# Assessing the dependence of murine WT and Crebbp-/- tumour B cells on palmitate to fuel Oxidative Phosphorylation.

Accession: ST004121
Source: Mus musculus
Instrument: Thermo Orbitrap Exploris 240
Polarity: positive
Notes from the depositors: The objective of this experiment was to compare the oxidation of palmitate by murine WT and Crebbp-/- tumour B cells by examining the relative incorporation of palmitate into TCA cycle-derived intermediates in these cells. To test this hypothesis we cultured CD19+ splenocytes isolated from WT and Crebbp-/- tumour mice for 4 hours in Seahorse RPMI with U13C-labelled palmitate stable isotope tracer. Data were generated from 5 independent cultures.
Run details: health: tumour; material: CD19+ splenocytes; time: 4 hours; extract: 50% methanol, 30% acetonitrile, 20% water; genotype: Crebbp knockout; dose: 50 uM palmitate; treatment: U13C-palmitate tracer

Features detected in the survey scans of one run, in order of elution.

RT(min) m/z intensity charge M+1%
6.62 183.035 6.8e4 - -
6.64 336.053 1.1e6 - -
6.64 716.061 6.1e5 - -
6.64 448.051 4.1e5 1 19
6.64 872.077 2.4e5 1 77
6.64 662.061 2.3e5 - -
6.64 497.060 2.3e5 - -
6.64 344.041 1.7e5 - -
6.64 609.057 1.6e5 1 39
6.64 392.052 8.9e4 - -
6.64 182.190 7.7e4 - -
6.64 310.550 7.6e4 - -
6.64 363.553 6.8e4 - -
6.65 707.076 1.1e6 1 7
6.65 342.044 7.5e5 - -
6.65 287.044 7.5e5 - -
6.65 283.050 7.0e5 - -
6.65 444.057 6.0e5 1 44
6.65 79.230 5.1e5 - -
6.65 554.057 4.3e5 1 52
6.65 79.008 4.3e5 - -
6.65 122.097 4.2e5 - -
6.65 79.452 4.0e5 - -
6.65 607.060 3.0e5 - -
6.65 660.064 2.9e5 - -
6.65 499.057 2.8e5 - -
6.65 658.067 2.7e5 - -
6.65 78.786 2.3e5 - -
6.65 339.048 2.0e5 - -
6.65 875.072 1.9e5 1 63
6.65 550.063 1.9e5 - -
6.65 442.060 1.6e5 - -
6.65 341.045 1.2e5 - -
6.65 213.016 1.2e5 - -
6.65 503.051 1.0e5 - -
6.65 79.896 9.8e4 - -
6.65 664.058 8.8e4 - -
6.65 232.044 8.0e4 - -
6.65 312.547 7.8e4 - -
6.65 715.105 6.0e4 - -
6.65 821.071 5.8e4 - -
6.67 285.047 1.1e6 - -
6.67 721.055 7.0e5 1 5
6.67 553.059 4.2e5 - -
6.67 551.062 3.7e5 - -
6.67 605.063 3.0e5 - -
6.67 391.054 2.8e5 - -
6.67 501.054 2.4e5 - -
6.67 393.051 2.4e5 - -
6.67 418.554 2.3e5 - -
6.67 420.551 1.9e5 - -
6.67 656.070 1.8e5 - -
6.67 232.118 1.2e5 - -
6.67 337.051 1.0e5 - -
6.67 311.549 1.0e5 - -
6.67 416.557 9.2e4 - -
6.67 365.550 9.1e4 - -
6.67 473.554 9.0e4 - -
6.67 230.047 8.8e4 - -
6.67 364.552 8.6e4 - -
6.67 389.057 8.4e4 - -
6.67 549.065 7.6e4 - -
6.67 313.546 6.6e4 - -
6.67 471.557 6.3e4 - -
6.67 552.559 6.2e4 - -
6.67 713.566 5.9e4 - -
6.68 212.087 3.6e5 - -
6.68 419.552 1.8e5 - -
6.68 443.058 9.4e4 - -
6.68 472.556 7.5e4 - -
6.68 470.558 5.8e4 - -
6.70 144.066 6.8e4 - -
6.70 215.091 6.3e4 - -
6.71 128.071 1.1e5 - -
6.73 192.138 2.4e5 - -
6.73 166.053 2.1e5 - -
6.73 193.095 1.0e5 - -
6.74 186.124 7.0e5 - -
6.74 718.023 1.8e5 - -
6.74 229.122 1.3e5 - -
6.74 720.020 1.2e5 - -
6.74 714.029 7.5e4 - -
6.76 716.025 1.2e5 - -
6.76 335.128 9.8e4 - -
6.76 343.006 9.4e4 - -
6.78 292.036 3.1e5 - -
6.78 294.033 1.2e5 - -
6.78 336.181 1.1e5 - -
6.78 156.984 8.1e4 - -
6.78 299.258 5.8e4 - -
6.79 323.175 2.9e5 - -
6.79 247.058 1.9e5 - -
6.79 360.181 7.4e4 - -
6.79 349.994 5.8e4 - -
6.81 186.124 7.6e5 - -
6.81 102.128 4.4e5 - -
6.81 313.176 3.1e5 - -
6.81 246.134 1.0e5 - -
6.81 256.166 6.3e4 - -
6.81 368.600 6.0e4 - -
